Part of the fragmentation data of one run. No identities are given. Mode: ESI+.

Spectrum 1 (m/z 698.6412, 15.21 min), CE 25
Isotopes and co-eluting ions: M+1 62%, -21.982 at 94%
# above 60% of base peak
698.640
# below 5%
265.271

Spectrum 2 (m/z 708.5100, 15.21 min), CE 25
# above 60% of base peak
495.265, 551.327, 607.390, 663.451
# 5-25%
95.086, 184.073, 301.806, 369.351, 411.348, 439.203

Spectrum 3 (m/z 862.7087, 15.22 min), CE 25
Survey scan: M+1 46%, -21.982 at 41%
# above 60% of base peak
862.708
# below 5%
184.073, 185.077

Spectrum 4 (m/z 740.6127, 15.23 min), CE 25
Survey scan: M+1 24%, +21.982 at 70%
# above 60% of base peak
672.625
# 5-25%
282.278, 467.410, 502.370, 523.470, 681.481
# below 5%
146.981, 495.440, 551.501, 599.503

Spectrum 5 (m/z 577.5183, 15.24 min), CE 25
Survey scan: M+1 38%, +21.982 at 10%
# above 60% of base peak
577.516
# 5-25%
81.070, 83.086, 85.102, 95.086, 97.101, 109.101, 123.117, 239.236, 265.251

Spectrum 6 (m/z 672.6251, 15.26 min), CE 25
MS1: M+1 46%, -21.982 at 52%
# above 60% of base peak
672.625

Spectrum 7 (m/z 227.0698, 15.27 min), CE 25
# above 60% of base peak
90.977
# 5-25%
84.960, 125.986, 143.997, 158.964, 163.027
# below 5%
102.971, 125.096, 162.008, 186.043

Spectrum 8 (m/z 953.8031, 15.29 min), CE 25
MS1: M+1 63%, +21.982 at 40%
# above 60% of base peak
184.073
# below 5%
86.097

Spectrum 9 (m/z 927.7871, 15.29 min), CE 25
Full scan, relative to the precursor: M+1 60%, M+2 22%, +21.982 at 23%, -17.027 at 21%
# above 60% of base peak
184.073
# below 5%
86.097

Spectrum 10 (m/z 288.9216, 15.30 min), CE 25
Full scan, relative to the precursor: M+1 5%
# above 60% of base peak
90.977
# 25-60%
220.934

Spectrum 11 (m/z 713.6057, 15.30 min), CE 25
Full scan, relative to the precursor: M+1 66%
# above 60% of base peak
713.603
# below 5%
339.289, 345.239, 440.381, 468.411, 496.445, 672.625

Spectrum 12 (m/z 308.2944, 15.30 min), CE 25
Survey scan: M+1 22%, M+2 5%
# above 60% of base peak
308.294
# below 5%
90.977, 213.800, 291.196

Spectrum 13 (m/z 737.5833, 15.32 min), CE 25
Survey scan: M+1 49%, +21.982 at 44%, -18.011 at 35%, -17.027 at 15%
# above 60% of base peak
737.582
# 25-60%
369.239
# 5-25%
88.112
# below 5%
95.086, 96.088, 146.982, 184.073, 439.374, 440.380, 520.443

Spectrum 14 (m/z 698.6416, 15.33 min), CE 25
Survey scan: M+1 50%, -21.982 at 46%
# above 60% of base peak
698.641

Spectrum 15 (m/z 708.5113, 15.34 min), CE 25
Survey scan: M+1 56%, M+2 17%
# above 60% of base peak
495.265, 551.328, 607.390, 663.452
# 5-25%
184.073, 214.057, 339.289, 411.346, 439.200, 673.610

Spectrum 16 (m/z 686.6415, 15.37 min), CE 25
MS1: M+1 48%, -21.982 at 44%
# above 60% of base peak
686.640

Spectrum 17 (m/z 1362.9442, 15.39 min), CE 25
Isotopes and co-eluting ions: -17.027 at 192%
# above 60% of base peak
547.471
# 5-25%
237.221
# below 5%
81.070, 83.086, 95.086, 97.101, 121.101, 123.116, 135.116, 184.073

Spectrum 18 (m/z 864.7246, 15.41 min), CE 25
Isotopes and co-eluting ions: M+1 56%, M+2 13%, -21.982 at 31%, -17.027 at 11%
# above 60% of base peak
864.724
# below 5%
184.073, 565.482, 577.516, 591.497

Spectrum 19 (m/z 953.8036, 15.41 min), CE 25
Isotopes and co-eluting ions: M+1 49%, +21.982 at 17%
# above 60% of base peak
184.073
# below 5%
86.097, 125.000

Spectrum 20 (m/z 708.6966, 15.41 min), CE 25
# above 60% of base peak
264.268, 495.265, 551.328, 607.390
# 25-60%
646.648, 663.452
# 5-25%
184.073, 278.284, 282.278, 628.632

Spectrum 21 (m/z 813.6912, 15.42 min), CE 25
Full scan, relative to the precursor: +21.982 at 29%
# above 60% of base peak
184.073
# below 5%
86.097, 197.080, 207.997

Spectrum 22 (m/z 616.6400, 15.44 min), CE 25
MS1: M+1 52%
# above 60% of base peak
266.284, 616.638
# 25-60%
252.268
# below 5%
95.086, 264.268, 265.272

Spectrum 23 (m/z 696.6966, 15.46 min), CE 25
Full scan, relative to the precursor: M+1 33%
# above 60% of base peak
634.648
# 25-60%
652.658, 678.674
# 5-25%
266.284, 284.294, 302.305, 310.310, 328.322, 368.388, 616.639

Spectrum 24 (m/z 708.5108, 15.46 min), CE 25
# above 60% of base peak
264.268, 495.265, 551.327, 607.390, 663.452
# 25-60%
646.648
# 5-25%
184.073, 278.284, 282.279, 439.204

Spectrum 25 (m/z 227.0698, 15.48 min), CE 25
# above 60% of base peak
90.977
# 5-25%
84.960, 125.986, 143.996, 158.964, 163.027
# below 5%
102.970, 125.096, 186.043, 189.112

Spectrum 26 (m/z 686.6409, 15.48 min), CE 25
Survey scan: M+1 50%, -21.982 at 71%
# above 60% of base peak
686.640

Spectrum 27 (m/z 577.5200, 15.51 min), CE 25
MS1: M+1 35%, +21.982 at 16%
# above 60% of base peak
577.516
# 5-25%
81.070, 83.086, 85.102, 95.086, 97.101, 109.101, 123.117, 239.236, 265.251

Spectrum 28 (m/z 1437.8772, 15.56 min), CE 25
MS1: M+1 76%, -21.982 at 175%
# above 60% of base peak
847.385, 873.401, 1437.875
# 5-25%
278.940, 435.189, 571.180, 593.162, 597.194, 1161.670, 1183.650

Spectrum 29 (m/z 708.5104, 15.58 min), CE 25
# above 60% of base peak
264.268
# 25-60%
495.265, 551.327, 607.390, 646.648, 663.452
# 5-25%
184.073, 278.284, 282.278, 628.640

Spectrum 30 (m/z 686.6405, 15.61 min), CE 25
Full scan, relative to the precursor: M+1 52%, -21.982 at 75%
# above 60% of base peak
686.640
# below 5%
184.073

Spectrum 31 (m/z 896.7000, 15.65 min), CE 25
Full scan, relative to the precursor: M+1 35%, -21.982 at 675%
# above 60% of base peak
146.981, 896.713
# 25-60%
184.073, 691.658, 713.640, 837.632
# 5-25%
86.097, 207.998
# below 5%
95.086, 441.237

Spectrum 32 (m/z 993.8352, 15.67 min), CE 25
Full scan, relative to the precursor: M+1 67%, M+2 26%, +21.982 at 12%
# above 60% of base peak
184.073
# below 5%
86.097, 125.000

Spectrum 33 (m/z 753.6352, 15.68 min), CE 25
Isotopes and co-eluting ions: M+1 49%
# above 60% of base peak
753.635
# below 5%
102.128, 146.981, 339.289, 361.270, 415.351, 471.379

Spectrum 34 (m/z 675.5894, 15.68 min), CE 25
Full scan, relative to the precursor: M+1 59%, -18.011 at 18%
# above 60% of base peak
184.073, 307.225
# 25-60%
85.101, 213.992, 313.273

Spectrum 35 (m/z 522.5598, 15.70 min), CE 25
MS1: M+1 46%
# above 60% of base peak
522.560
# below 5%
81.070, 95.086, 109.101, 184.073, 270.280, 298.309, 504.505

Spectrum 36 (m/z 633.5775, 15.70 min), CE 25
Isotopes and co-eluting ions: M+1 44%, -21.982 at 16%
# above 60% of base peak
633.574
# 25-60%
264.268
# 5-25%
265.271, 615.624
# below 5%
95.086, 109.101, 252.267, 253.272, 282.278, 283.282

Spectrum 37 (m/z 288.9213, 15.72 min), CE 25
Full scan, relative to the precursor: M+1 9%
# above 60% of base peak
90.977
# 25-60%
220.934
# below 5%
271.169, 288.922

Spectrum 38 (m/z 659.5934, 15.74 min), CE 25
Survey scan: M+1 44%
# above 60% of base peak
659.592
# below 5%
81.070, 89.060, 95.086, 133.086, 213.930, 264.268

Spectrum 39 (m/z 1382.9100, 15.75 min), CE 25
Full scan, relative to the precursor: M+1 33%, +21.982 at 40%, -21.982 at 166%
# above 60% of base peak
274.969
# 25-60%
547.470, 548.475
# 5-25%
561.487, 562.490, 821.431, 822.435, 835.445, 836.452, 1382.917

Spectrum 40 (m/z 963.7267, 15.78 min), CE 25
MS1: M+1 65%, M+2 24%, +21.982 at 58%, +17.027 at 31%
# above 60% of base peak
291.231
# 5-25%
165.127, 347.257, 648.471, 655.492, 780.718
# below 5%
86.097, 235.169, 329.247, 904.708

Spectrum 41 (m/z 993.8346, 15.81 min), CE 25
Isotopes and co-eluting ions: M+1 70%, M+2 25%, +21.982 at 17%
# above 60% of base peak
184.073
# below 5%
86.097

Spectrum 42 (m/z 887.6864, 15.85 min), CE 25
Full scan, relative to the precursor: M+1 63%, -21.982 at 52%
# above 60% of base peak
887.686
# below 5%
184.073, 219.062, 872.663

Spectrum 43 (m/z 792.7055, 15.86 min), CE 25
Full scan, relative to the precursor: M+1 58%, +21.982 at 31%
# above 60% of base peak
184.073
# 5-25%
264.268, 607.556, 651.531
# below 5%
86.097, 146.981, 493.425, 495.440, 519.438, 733.511

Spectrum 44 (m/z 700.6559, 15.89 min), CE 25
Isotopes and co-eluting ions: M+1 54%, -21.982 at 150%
# above 60% of base peak
700.655

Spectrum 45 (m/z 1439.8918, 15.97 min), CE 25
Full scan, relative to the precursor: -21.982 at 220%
# above 60% of base peak
847.385, 875.416, 1439.891
# 5-25%
290.942, 571.179, 593.161, 599.210, 621.194, 1163.685, 1185.666

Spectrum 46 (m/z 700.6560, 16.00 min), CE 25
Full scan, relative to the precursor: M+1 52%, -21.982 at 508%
# above 60% of base peak
700.656
# below 5%
184.073, 282.279

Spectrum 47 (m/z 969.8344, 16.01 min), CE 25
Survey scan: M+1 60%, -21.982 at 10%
# above 60% of base peak
184.073
# below 5%
86.097

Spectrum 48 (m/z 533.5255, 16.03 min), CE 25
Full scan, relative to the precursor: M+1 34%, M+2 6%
# above 60% of base peak
533.525

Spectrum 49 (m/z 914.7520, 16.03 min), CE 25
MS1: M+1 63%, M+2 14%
# above 60% of base peak
184.073
# 5-25%
914.759
# below 5%
86.097

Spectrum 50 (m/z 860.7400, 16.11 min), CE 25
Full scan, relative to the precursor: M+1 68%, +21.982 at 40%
# above 60% of base peak
184.073
# 5-25%
860.744
# below 5%
86.097

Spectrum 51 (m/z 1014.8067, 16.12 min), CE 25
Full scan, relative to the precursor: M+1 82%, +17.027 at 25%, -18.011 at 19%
# above 60% of base peak
184.073
# 5-25%
1014.808
# below 5%
86.097, 125.000

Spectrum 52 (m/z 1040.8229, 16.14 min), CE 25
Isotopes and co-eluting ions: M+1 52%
# above 60% of base peak
184.073
# 5-25%
1040.824
# below 5%
86.097, 125.000

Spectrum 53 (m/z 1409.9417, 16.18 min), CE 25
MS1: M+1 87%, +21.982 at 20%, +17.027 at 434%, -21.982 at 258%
# above 60% of base peak
274.968
# 25-60%
561.486, 575.502
# 5-25%
256.958, 547.471, 589.518, 821.432, 835.448, 849.463, 863.478

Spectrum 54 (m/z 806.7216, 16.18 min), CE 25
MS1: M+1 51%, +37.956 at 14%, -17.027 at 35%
# above 60% of base peak
184.073
# below 5%
86.097, 185.076, 299.138, 623.500

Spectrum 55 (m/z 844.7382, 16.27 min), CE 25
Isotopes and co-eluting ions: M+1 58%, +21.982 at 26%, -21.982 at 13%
# above 60% of base peak
184.073
# below 5%
86.097, 95.085, 185.076, 264.268, 547.468, 659.587

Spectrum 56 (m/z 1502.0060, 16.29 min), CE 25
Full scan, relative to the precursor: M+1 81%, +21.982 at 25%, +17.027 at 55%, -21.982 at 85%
# above 60% of base peak
274.969, 601.517
# 25-60%
603.532, 649.518
# 5-25%
81.070, 95.086, 121.101, 602.523, 626.520, 647.501

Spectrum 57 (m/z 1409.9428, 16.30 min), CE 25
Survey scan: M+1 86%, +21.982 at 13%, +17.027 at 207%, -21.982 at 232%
# above 60% of base peak
274.969
# 25-60%
561.487, 575.502
# 5-25%
256.958, 547.471, 589.518, 821.432, 835.447, 849.463, 1409.942

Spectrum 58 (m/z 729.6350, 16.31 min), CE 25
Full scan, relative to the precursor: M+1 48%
# above 60% of base peak
729.635
# below 5%
184.073, 313.272, 335.255, 473.397

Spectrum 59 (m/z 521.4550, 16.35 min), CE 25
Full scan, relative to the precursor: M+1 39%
# above 60% of base peak
521.453
# 5-25%
81.070, 83.086, 95.086, 97.101, 109.101, 121.101, 123.117, 211.205, 237.221

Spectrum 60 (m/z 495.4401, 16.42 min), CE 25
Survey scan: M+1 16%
# above 60% of base peak
495.438
# 25-60%
95.086, 197.080
# 5-25%
81.070, 83.086, 85.101, 109.101, 123.117, 183.174, 211.205

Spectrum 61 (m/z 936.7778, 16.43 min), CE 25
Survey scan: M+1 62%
# above 60% of base peak
78.903, 81.070, 184.073, 197.081, 381.080

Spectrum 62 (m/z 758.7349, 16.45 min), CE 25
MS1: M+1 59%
# above 60% of base peak
184.073, 264.268
# 5-25%
502.497, 758.730
# below 5%
86.097, 236.236, 280.263

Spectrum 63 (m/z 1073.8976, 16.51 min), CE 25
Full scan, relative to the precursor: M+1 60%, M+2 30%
# above 60% of base peak
184.073
# below 5%
86.097, 125.000

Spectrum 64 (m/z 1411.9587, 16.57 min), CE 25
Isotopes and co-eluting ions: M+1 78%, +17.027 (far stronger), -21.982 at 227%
# above 60% of base peak
274.968
# 25-60%
563.502, 575.502
# 5-25%
256.958, 549.486, 561.486, 577.517, 589.517, 837.463, 849.463

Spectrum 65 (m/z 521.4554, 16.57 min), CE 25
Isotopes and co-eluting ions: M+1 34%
# above 60% of base peak
521.453
# 5-25%
81.070, 83.086, 95.086, 97.101, 109.101, 121.101, 135.116, 264.268, 265.274

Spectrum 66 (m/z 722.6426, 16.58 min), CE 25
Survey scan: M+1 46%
# above 60% of base peak
184.073
# 25-60%
185.077
# 5-25%
89.060, 133.085, 186.077, 545.998, 551.334, 675.642

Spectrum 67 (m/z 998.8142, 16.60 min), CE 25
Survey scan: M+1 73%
# above 60% of base peak
184.073
# 5-25%
185.076
# below 5%
86.097

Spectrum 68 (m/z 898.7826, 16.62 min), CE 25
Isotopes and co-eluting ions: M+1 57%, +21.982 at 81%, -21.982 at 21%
# above 60% of base peak
184.073
# 5-25%
95.086, 211.096, 369.352
# below 5%
81.070, 86.097, 495.401, 551.499, 599.500, 601.515

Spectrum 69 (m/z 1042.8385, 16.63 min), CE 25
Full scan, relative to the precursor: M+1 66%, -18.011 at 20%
# above 60% of base peak
184.073
# 5-25%
1042.839
# below 5%
86.097

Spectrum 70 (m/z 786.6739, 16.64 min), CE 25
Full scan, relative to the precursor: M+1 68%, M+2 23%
# above 60% of base peak
184.073
# 5-25%
369.351
# below 5%
86.097

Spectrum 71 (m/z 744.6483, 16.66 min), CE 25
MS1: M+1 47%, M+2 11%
# above 60% of base peak
184.073
# 5-25%
603.533, 744.650
# below 5%
86.097

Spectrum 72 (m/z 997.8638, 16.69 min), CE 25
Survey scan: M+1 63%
# above 60% of base peak
184.073
# below 5%
86.097, 125.000

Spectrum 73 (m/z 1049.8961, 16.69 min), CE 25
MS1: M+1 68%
# above 60% of base peak
184.073
# below 5%
86.097, 125.000

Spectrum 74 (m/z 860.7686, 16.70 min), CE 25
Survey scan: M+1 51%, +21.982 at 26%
# above 60% of base peak
184.073
# 5-25%
250.253, 632.599
# below 5%
85.101, 93.070, 99.997, 123.116, 165.085, 650.602, 842.778

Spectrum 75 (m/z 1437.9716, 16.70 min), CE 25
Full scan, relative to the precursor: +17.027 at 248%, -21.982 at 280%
# above 60% of base peak
274.968
# 25-60%
575.502, 589.517
# 5-25%
256.958, 561.486, 603.533, 835.447, 849.463, 863.478, 1437.971

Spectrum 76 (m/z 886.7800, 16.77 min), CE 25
# above 60% of base peak
184.073
# below 5%
86.097, 213.889, 632.597, 868.807

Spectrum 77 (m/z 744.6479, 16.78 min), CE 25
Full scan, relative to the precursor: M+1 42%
# above 60% of base peak
184.073
# below 5%
86.097, 603.532

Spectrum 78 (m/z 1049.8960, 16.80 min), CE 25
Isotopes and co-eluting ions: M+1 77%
# above 60% of base peak
184.073
# below 5%
86.097, 125.000

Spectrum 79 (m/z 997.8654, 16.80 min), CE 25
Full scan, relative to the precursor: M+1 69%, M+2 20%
# above 60% of base peak
184.073
# below 5%
86.097, 125.000

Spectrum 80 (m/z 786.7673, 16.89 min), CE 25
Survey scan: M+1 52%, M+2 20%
# above 60% of base peak
184.073, 264.268
# 5-25%
502.497, 786.756
# below 5%
86.097, 280.263, 530.527

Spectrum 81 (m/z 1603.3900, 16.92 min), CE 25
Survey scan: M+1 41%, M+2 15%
# above 60% of base peak
799.677, 800.679, 825.692, 826.695
# 5-25%
543.438, 571.469, 851.706, 852.712
# below 5%
521.458, 549.487

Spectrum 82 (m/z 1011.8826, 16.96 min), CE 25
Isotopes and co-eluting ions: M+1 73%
# above 60% of base peak
184.073
# below 5%
86.097, 125.000

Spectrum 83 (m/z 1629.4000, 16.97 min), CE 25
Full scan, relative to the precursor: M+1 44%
# above 60% of base peak
825.693, 826.695
# 25-60%
851.709, 852.711
# 5-25%
569.454, 571.467, 597.481, 799.678, 800.681
# below 5%
543.435

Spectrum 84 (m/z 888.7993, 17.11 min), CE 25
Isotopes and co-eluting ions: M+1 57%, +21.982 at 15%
# above 60% of base peak
301.803, 588.507, 589.514, 591.524, 602.524, 617.542
# 25-60%
81.070, 95.086, 590.517, 603.523

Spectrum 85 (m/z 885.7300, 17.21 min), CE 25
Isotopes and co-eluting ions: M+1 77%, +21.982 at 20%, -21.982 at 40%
# above 60% of base peak
885.727
# below 5%
83.086, 85.101, 262.252, 264.268, 351.228, 535.507, 557.489, 631.506, 827.708

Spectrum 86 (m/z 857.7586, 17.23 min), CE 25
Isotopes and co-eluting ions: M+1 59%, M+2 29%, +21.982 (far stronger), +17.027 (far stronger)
# above 60% of base peak
575.502, 857.749
# 25-60%
603.533
# 5-25%
81.070, 83.086, 95.086, 97.101, 109.101, 135.117, 265.252

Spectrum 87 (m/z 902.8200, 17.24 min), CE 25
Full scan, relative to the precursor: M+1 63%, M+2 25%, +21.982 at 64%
# above 60% of base peak
602.518, 603.528
# 25-60%
84.015, 95.086, 123.996

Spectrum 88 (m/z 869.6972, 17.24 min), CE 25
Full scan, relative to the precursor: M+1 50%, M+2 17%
# above 60% of base peak
869.697
# 5-25%
801.687
# below 5%
81.070, 95.085, 109.101, 135.116, 184.073, 301.848, 549.489, 851.741

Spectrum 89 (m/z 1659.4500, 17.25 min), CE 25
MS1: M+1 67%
# above 60% of base peak
827.708, 828.711, 853.723, 854.727
# 5-25%
549.488, 571.469, 572.473, 599.500, 879.740, 880.744

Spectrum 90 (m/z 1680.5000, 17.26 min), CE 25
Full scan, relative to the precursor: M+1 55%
# above 60% of base peak
549.487, 575.502
# 25-60%
550.490, 576.506, 577.518, 603.534
# 5-25%
95.086, 523.472, 578.522, 604.537

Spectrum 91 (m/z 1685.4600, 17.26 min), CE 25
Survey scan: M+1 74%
# above 60% of base peak
853.723, 854.727
# 25-60%
879.739, 880.743
# 5-25%
549.487, 571.469, 597.484, 827.708, 828.711
# below 5%
572.472

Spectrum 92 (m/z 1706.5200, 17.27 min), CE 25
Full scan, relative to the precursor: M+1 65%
# above 60% of base peak
575.502
# 25-60%
549.487, 576.506, 603.533, 604.537
# 5-25%
95.086, 265.252, 550.490, 577.518, 578.521

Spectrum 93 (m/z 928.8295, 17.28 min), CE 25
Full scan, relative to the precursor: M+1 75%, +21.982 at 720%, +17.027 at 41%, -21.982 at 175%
# above 60% of base peak
81.070, 95.086, 184.073, 264.269, 605.537, 628.535, 629.539
# 25-60%
109.102, 339.288, 604.533

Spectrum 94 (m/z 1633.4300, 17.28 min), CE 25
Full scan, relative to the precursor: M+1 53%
# above 60% of base peak
827.708, 828.711
# 25-60%
853.723, 854.727
# 5-25%
549.487, 571.468, 572.472, 801.693, 802.695
# below 5%
545.453

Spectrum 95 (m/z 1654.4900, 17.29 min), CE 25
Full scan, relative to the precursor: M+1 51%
# above 60% of base peak
549.487
# 25-60%
523.471, 550.490, 575.502, 577.518, 578.521
# 5-25%
524.475, 576.506, 603.534, 604.537

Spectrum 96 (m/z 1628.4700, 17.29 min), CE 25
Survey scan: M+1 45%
# above 60% of base peak
523.471, 549.487
# 25-60%
524.475, 550.490, 551.502, 577.518, 578.521
# 5-25%
552.505, 575.503, 576.505

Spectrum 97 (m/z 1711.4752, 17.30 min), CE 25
# above 60% of base peak
853.723, 854.727, 879.739, 880.742
# 5-25%
575.501, 597.484, 598.487, 625.515, 905.756, 906.761

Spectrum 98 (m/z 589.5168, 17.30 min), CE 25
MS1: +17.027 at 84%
# above 60% of base peak
589.513
# 5-25%
81.070, 83.086, 95.086, 97.101, 109.101, 121.101, 135.117, 251.236, 265.252

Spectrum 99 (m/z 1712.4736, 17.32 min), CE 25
# above 60% of base peak
854.726, 880.742
# 25-60%
853.724, 855.730, 879.739, 881.745
# 5-25%
597.484, 598.488, 906.759, 907.763

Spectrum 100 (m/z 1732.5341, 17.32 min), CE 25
# above 60% of base peak
575.502
# 25-60%
576.505, 577.517, 601.518, 602.521, 603.533, 604.537
# 5-25%
265.252, 549.487, 578.521

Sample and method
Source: Homo sapiens
Instrument: ABI Sciex 6600 TripleTOF
Sample: strain: PLC/PRF/5 (PLC) hepatocellular carcinoma cell line; genotype: circLARP2 knockout; material: Cultured cells; chromatography: HILIC; ACQUITY UPLC BEH Amide (100 x 2.1mm,1.7um)
Dataset: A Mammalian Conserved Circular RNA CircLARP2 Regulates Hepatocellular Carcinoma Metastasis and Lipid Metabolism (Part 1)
